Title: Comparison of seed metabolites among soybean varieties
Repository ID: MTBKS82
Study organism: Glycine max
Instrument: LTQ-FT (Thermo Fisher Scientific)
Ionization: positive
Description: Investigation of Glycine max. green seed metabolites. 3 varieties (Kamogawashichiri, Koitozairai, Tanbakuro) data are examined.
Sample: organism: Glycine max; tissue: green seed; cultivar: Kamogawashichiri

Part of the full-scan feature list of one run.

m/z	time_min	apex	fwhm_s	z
188.017	47.71	1.0e3	87	-
117.589	47.71	8.5e2	12	-
1102.831	47.71	8.1e2	22	-
392.288	47.75	5.3e3	28	-
376.019	47.79	2.2e3	25	1
391.269	47.79	1.9e3	15	1
999.561	47.79	1.7e3	38	1
195.640	47.79	1.4e3	38	-
1102.619	47.79	1.0e3	71	-
609.267	47.83	1.7e3	47	-
1141.708	47.83	1.2e3	77	-
188.017	47.87	8.7e2	103	-
610.260	47.87	8.2e2	98	-
235.177	47.91	2.7e3	66	-
304.635	47.91	9.9e2	129	-
1134.709	47.91	9.7e2	57	-
1124.711	47.96	2.9e3	15	-
742.530	47.96	1.9e3	47	-
700.491	47.96	1.4e3	142	-
698.556	47.96	1.2e3	38	-
846.594	48.00	9.6e2	13	-
1494.709	48.05	1.7e3	30	-
551.853	48.05	1.5e3	18	-
741.549	48.05	1.2e3	85	-
741.566	48.05	1.1e3	103	-
1141.617	48.09	1.2e3	21	-
1139.614	48.13	3.7e3	274	-
742.529	48.13	2.1e3	74	-
740.448	48.13	1.2e3	168	-
569.827	48.13	8.4e2	70	-
1141.747	48.18	1.1e3	24	-
1139.525	48.18	8.5e2	95	-
1133.745	48.22	7.9e3	614	-
726.507	48.22	2.9e3	16	-
740.487	48.22	2.3e3	109	-
740.562	48.22	2.1e3	140	-
741.510	48.22	1.8e3	24	-
304.640	48.22	1.2e3	90	-
1132.877	48.22	8.9e2	110	-
1125.761	48.22	8.4e2	29	-
1139.568	48.27	2.1e3	228	-
378.016	48.27	2.1e3	34	-
1123.759	48.27	2.0e3	103	-
377.041	48.27	2.0e3	42	-
379.043	48.27	1.5e3	13	-
308.001	48.27	1.3e3	40	-
1102.538	48.27	1.2e3	82	-
382.030	48.27	1.1e3	21	-
743.528	48.27	9.4e2	41	-
709.446	48.27	8.3e2	56	-
1140.745	48.31	1.8e3	175	-
1133.656	48.31	1.4e3	47	-
1104.707	48.31	1.1e3	35	-
778.499	48.31	8.1e2	30	-
1123.708	48.36	3.7e3	32	-
740.544	48.36	2.6e3	132	-
1133.711	48.36	1.5e3	24	-
609.267	48.36	1.4e3	83	-
740.582	48.36	1.2e3	68	-
1132.566	48.36	9.7e2	63	-
1141.579	48.36	9.1e2	21	-
810.961	48.36	9.1e2	24	-
381.036	48.45	2.0e3	66	-
378.016	48.45	1.9e3	38	-
740.469	48.45	1.4e3	132	1
724.503	48.45	1.2e3	152	-
1124.712	48.49	2.6e3	19	1
1119.828	48.49	1.0e3	32	-
392.288	48.54	1.5e3	30	-
382.029	48.54	1.1e3	35	-
723.497	48.58	3.1e3	217	-
741.491	48.58	1.3e3	101	-
626.279	48.63	9.0e2	25	-
376.019	48.67	1.7e3	22	-
571.473	48.67	1.5e3	125	-
729.526	48.67	1.1e3	41	-
1119.632	48.67	1.0e3	51	-
1139.785	48.67	9.5e2	45	-
607.265	48.77	1.2e3	82	-
609.268	48.81	1.3e3	130	-
721.454	48.86	1.9e3	19	-
1132.615	48.86	9.9e2	213	-
236.184	48.90	2.6e3	80	-
608.295	48.90	2.3e3	30	-
1123.591	48.90	1.9e3	160	-
541.281	48.90	1.7e3	19	-
702.214	48.90	1.7e3	11	-
1141.576	48.90	8.4e2	64	-
1123.433	48.90	8.4e2	99	-
611.288	48.95	9.9e2	22	-
607.292	48.99	2.9e3	33	-
376.019	48.99	1.6e3	11	-
378.030	49.04	2.0e3	28	-
1120.694	49.04	1.2e3	17	-
377.041	49.09	2.2e3	111	-
607.265	49.09	1.2e3	34	-
308.001	49.09	1.1e3	25	-
567.421	49.13	1.7e3	59	-
304.641	49.13	1.1e3	25	-
778.498	49.18	1.1e3	70	-
1119.655	49.18	8.2e2	47	-
1123.708	49.22	5.5e3	25	1
1123.735	49.22	2.5e3	64	-
376.019	49.22	2.1e3	56	-
1494.725	49.22	1.5e3	56	-
741.502	49.22	1.2e3	23	-
1118.631	49.22	1.2e3	100	-
1102.791	49.28	1.3e3	73	-
1101.831	49.28	9.1e2	124	-
811.421	49.33	2.0e3	23	-
1118.858	49.33	1.0e3	39	-
309.998	49.37	1.0e3	86	-
609.294	49.42	2.3e3	34	-
378.016	49.42	2.0e3	34	-
1120.755	49.42	1.5e3	64	-
378.038	49.51	2.7e3	53	-
280.264	49.51	2.3e3	17	-
728.523	49.56	2.9e3	201	-
609.243	49.56	9.5e2	99	-
610.260	49.56	9.4e2	196	-
810.395	49.56	8.5e2	104	-
1119.694	49.60	2.7e3	28	-
779.542	49.60	2.7e3	236	-
968.595	49.60	1.4e3	25	-
1103.721	49.65	1.6e3	33	-
1134.837	49.65	9.0e2	11	-
1133.794	49.69	1.3e3	42	-
1141.708	49.69	1.1e3	56	-
626.280	49.69	1.0e3	19	-
1132.569	49.69	8.5e2	58	-
810.349	49.74	8.0e2	25	-
1101.637	49.79	1.4e3	122	-
840.546	49.79	8.1e2	33	-
378.016	49.88	2.0e3	42	-
741.548	49.88	1.2e3	31	-
541.282	49.93	2.3e3	48	-
304.641	49.93	1.2e3	53	-
1103.758	49.93	9.5e2	89	-
709.502	49.93	8.6e2	14	-
1123.820	49.97	1.4e3	45	-
1132.655	49.97	1.3e3	157	-
1125.743	49.97	9.7e2	33	-
743.509	49.97	8.9e2	36	-
724.513	50.02	8.7e2	20	-
1124.764	50.07	1.5e3	64	-
741.509	50.07	1.1e3	33	-
188.016	50.07	9.1e2	89	-
824.552	50.11	1.2e3	17	-
810.963	50.16	1.2e3	25	-
609.320	50.16	8.5e2	22	-
376.053	50.21	8.3e2	64	-
469.354	50.25	2.3e3	84	-
376.019	50.25	1.8e3	39	-
304.634	50.30	8.4e2	31	-
1139.785	50.35	8.3e2	101	-
873.581	50.39	1.0e3	31	-
304.637	50.44	9.5e2	137	-
1121.730	50.44	9.5e2	56	-
378.016	50.49	1.6e3	20	-
1133.836	50.49	1.1e3	98	-
609.243	50.49	8.7e2	34	-
796.594	50.53	1.0e3	56	-
1133.710	50.58	1.6e3	162	-
551.352	50.63	1.6e3	67	-
686.484	50.67	2.3e3	90	1
1141.748	50.67	8.9e2	146	-
1133.659	50.72	1.0e3	81	-
744.491	50.77	1.6e3	51	-
1494.759	50.77	1.2e3	14	-
1123.590	50.81	2.4e3	70	-
1101.608	50.81	1.3e3	87	-
810.372	50.81	1.2e3	168	-
699.496	50.86	9.8e2	45	-
236.184	50.91	2.5e3	107	-
376.019	50.91	2.0e3	25	-
609.267	50.91	1.3e3	59	-
811.920	50.95	1.5e3	25	-
1119.649	50.95	1.1e3	53	-
778.498	50.95	1.0e3	59	-
724.503	50.95	9.6e2	28	-
729.526	51.00	1.0e3	70	-
1081.613	51.00	9.7e2	25	-
716.523	51.05	2.7e3	81	-
1118.854	51.05	9.3e2	14	-
378.016	51.10	2.1e3	42	-
687.497	51.10	1.2e3	65	-
117.589	51.10	9.9e2	25	-
810.351	51.10	8.3e2	90	-
235.176	51.14	2.4e3	132	-
1121.731	51.14	1.2e3	129	-
1102.622	51.14	1.1e3	14	-
1120.697	51.14	9.7e2	28	-
379.030	51.14	9.4e2	76	-
1124.822	51.14	9.1e2	92	-
304.634	51.14	9.0e2	51	-
1103.757	51.14	8.3e2	42	-
1124.709	51.19	3.2e3	62	-
822.537	51.19	2.5e3	17	-
699.595	51.19	1.2e3	39	-
1123.780	51.19	1.2e3	28	1
378.016	51.24	2.0e3	17	-
1494.763	51.24	1.2e3	17	-
1146.755	51.24	1.0e3	48	-
569.806	51.24	9.1e2	31	-
702.507	51.28	2.8e3	98	1
609.294	51.28	2.2e3	224	-
609.267	51.28	1.6e3	59	1
541.281	51.28	1.5e3	42	-
754.539	51.28	1.3e3	25	-
1139.525	51.28	1.3e3	62	1
571.472	51.28	1.2e3	73	-
382.029	51.28	1.2e3	213	-
380.022	51.28	1.2e3	53	-
810.460	51.28	1.0e3	199	-
1119.628	51.28	8.0e2	34	-
1139.698	51.33	2.9e3	488	1
376.019	51.33	2.3e3	25	-
1140.572	51.33	1.3e3	76	-
626.279	51.33	9.3e2	31	-
569.827	51.33	9.1e2	134	-
778.538	51.37	6.1e3	242	-
1139.742	51.37	2.4e3	211	-
1140.617	51.37	2.3e3	214	1
1118.650	51.37	1.9e3	14	-
795.581	51.37	1.3e3	20	-
562.321	51.37	1.0e3	42	-
1133.793	51.37	1.0e3	37	-
570.305	51.37	9.2e2	25	-
1123.432	51.42	9.4e2	17	-
1102.582	51.47	1.1e3	200	-
794.578	51.52	2.3e3	42	-
1119.646	51.52	1.1e3	25	-
810.942	51.52	9.8e2	76	-
304.640	51.52	8.2e2	76	-
551.854	51.56	1.5e3	31	-
756.554	51.56	1.4e3	70	-
685.481	51.61	2.7e3	148	-
1118.599	51.66	1.1e3	112	-
1121.644	51.66	9.2e2	22	-
376.019	51.70	2.1e3	22	-
1123.593	51.70	1.7e3	53	-
1118.691	51.75	4.9e3	374	-
777.552	51.80	2.8e3	34	-
1102.622	51.80	1.5e3	39	-
1119.819	51.80	1.4e3	151	-
1494.774	51.80	1.3e3	56	-
188.017	51.80	1.3e3	93	-
615.499	51.84	4.9e3	39	1
381.036	51.84	2.1e3	25	-
1119.781	51.84	1.9e3	121	-
469.354	51.84	1.3e3	51	-
1101.534	51.84	1.2e3	124	-
939.606	51.84	1.2e3	28	-
1119.695	51.89	3.0e3	59	-
956.632	51.89	2.8e3	36	1
309.997	51.89	1.2e3	34	-
1083.686	51.89	1.0e3	45	-
1119.603	51.89	9.0e2	67	-
540.612	51.94	2.3e3	100	-
308.001	51.94	1.7e3	22	-
1118.630	51.94	1.6e3	115	-
617.421	51.94	1.6e3	17	-
559.353	51.94	1.0e3	117	2
559.343	51.94	9.4e2	92	-
599.410	51.98	5.7e3	55	1
1146.755	51.98	1.2e3	25	-
599.385	51.98	1.2e3	23	-
1123.595	52.03	1.6e3	28	-
376.048	52.03	1.5e3	143	-
1118.552	52.03	9.4e2	76	-
376.053	52.03	8.4e2	56	-
810.891	52.03	8.4e2	51	-
1123.707	52.08	4.2e3	31	-
716.568	52.08	1.6e3	53	-
570.827	52.17	1.4e3	33	-
699.496	52.22	9.3e2	25	-
1132.568	52.22	8.9e2	31	-
378.016	52.26	2.5e3	64	-
699.596	52.26	1.2e3	22	-
376.032	52.31	2.1e3	832	-
378.045	52.31	1.3e3	63	-
810.873	52.31	9.9e2	36	-
304.640	52.31	9.1e2	33	-
570.324	52.31	8.5e2	22	-
376.019	52.36	2.4e3	49	-
810.394	52.36	8.1e2	61	-
235.169	52.36	8.0e2	63	-
1102.788	52.40	1.6e3	84	-
1101.607	52.40	1.3e3	98	-
1104.708	52.40	1.2e3	132	-
189.015	52.40	9.4e2	28	-
1118.777	52.45	2.7e3	280	-
583.415	52.45	1.6e3	44	-
1118.648	52.45	1.4e3	126	-
1124.787	52.45	1.2e3	27	-
1140.564	52.45	1.1e3	64	-
380.027	52.45	1.0e3	120	-
712.500	52.45	9.7e2	27	-
600.419	52.49	1.3e3	19	-
607.265	52.49	9.4e2	64	-
379.043	52.49	9.2e2	30	-
1123.902	52.49	8.5e2	14	-
376.052	52.49	8.4e2	21	-
378.016	52.58	2.3e3	65	-
824.552	52.58	1.7e3	27	-
1102.537	52.58	9.9e2	143	-
1118.856	52.63	1.0e3	32	-
1125.560	52.63	9.7e2	40	-
1119.692	52.67	2.9e3	16	-
236.184	52.67	2.8e3	38	-
380.038	52.67	1.7e3	410	-
1120.755	52.67	1.0e3	27	-
699.596	52.67	9.3e2	27	-
380.022	52.71	1.2e3	115	-
1125.742	52.76	1.0e3	78	-
1119.651	52.80	8.9e2	90	-
380.042	52.85	1.2e3	98	-
188.017	52.85	1.1e3	100	-
810.873	52.89	1.1e3	54	-
619.530	52.89	1.1e3	35	-
960.662	52.94	1.4e3	37	-
810.391	52.94	1.0e3	24	-
1125.514	52.94	9.9e2	24	-
379.039	52.98	4.0e3	334	-
376.019	52.98	2.3e3	11	-
811.918	52.98	1.1e3	70	-
1120.697	53.02	8.7e2	49	-
609.242	53.07	8.4e2	144	-
561.791	53.07	8.2e2	33	-
559.353	53.11	9.6e2	44	-
756.552	53.16	8.6e2	21	-
376.048	53.20	1.4e3	166	-
822.536	53.20	1.2e3	17	-
862.328	53.25	1.1e3	32	-
236.184	53.34	2.6e3	17	-
1139.567	53.34	2.0e3	144	-
1103.712	53.34	1.8e3	22	-
1124.770	53.34	1.6e3	101	-
873.580	53.34	1.1e3	62	-
1132.658	53.34	8.1e2	33	-
378.038	53.39	2.7e3	20	-
377.041	53.39	2.0e3	58	-
699.595	53.39	1.1e3	71	-
377.022	53.39	9.4e2	44	-
117.590	53.39	9.2e2	84	-
381.036	53.43	1.9e3	102	-
730.548	53.43	1.3e3	14	-
569.827	53.43	1.1e3	66	-
1123.736	53.48	3.3e3	150	-
236.184	53.48	2.9e3	25	-
391.287	53.48	9.4e2	19	-
871.603	53.48	8.2e2	17	-
561.830	53.52	8.5e2	133	-
1125.766	53.62	1.0e3	49	-
1139.525	53.62	1.0e3	71	-
1123.864	53.62	8.5e2	71	-
376.019	53.67	2.1e3	55	-
1101.829	53.67	1.0e3	217	-
379.038	53.71	3.7e3	22	-
764.538	53.71	2.3e3	68	-
189.015	53.71	8.2e2	99	-
380.023	53.80	1.0e3	161	-
1123.434	53.80	9.7e2	96	-
680.481	53.85	1.1e3	46	-
1124.709	53.90	4.9e3	66	-
378.016	53.90	2.2e3	22	-
1040.481	53.90	1.6e3	68	-
1124.596	53.94	1.9e3	158	-
1038.484	53.94	1.7e3	55	-
726.507	53.94	1.3e3	41	-
1135.750	53.94	1.2e3	35	-
376.013	53.94	1.0e3	29	-
750.522	53.94	8.7e2	27	-
897.628	53.99	5.6e3	71	1
695.500	53.99	1.4e3	55	-
765.542	53.99	1.1e3	32	-
724.491	53.99	9.7e2	38	-
810.440	53.99	8.7e2	46	-
282.285	54.03	1.5e3	18	-
282.268	54.03	9.4e2	13	-
283.282	54.07	3.1e3	18	-
282.282	54.07	2.1e3	24	1
1142.661	54.07	1.7e3	46	-
1125.743	54.07	1.4e3	41	-
1124.784	54.07	1.1e3	27	-
1125.514	54.07	1.0e3	99	-
1125.598	54.07	8.5e2	71	-
897.603	54.07	8.0e2	38	-
694.496	54.12	2.4e3	43	-
378.016	54.12	1.9e3	82	-
377.043	54.12	1.6e3	33	-
1133.708	54.12	1.6e3	52	-
117.589	54.12	8.2e2	38	-
1123.707	54.16	6.1e3	57	-
728.523	54.16	1.9e3	43	-
559.353	54.16	8.2e2	97	-
1123.787	54.20	1.2e3	30	-
1123.589	54.25	2.7e3	139	-
561.820	54.25	1.5e3	139	-
1123.509	54.29	2.8e3	152	-
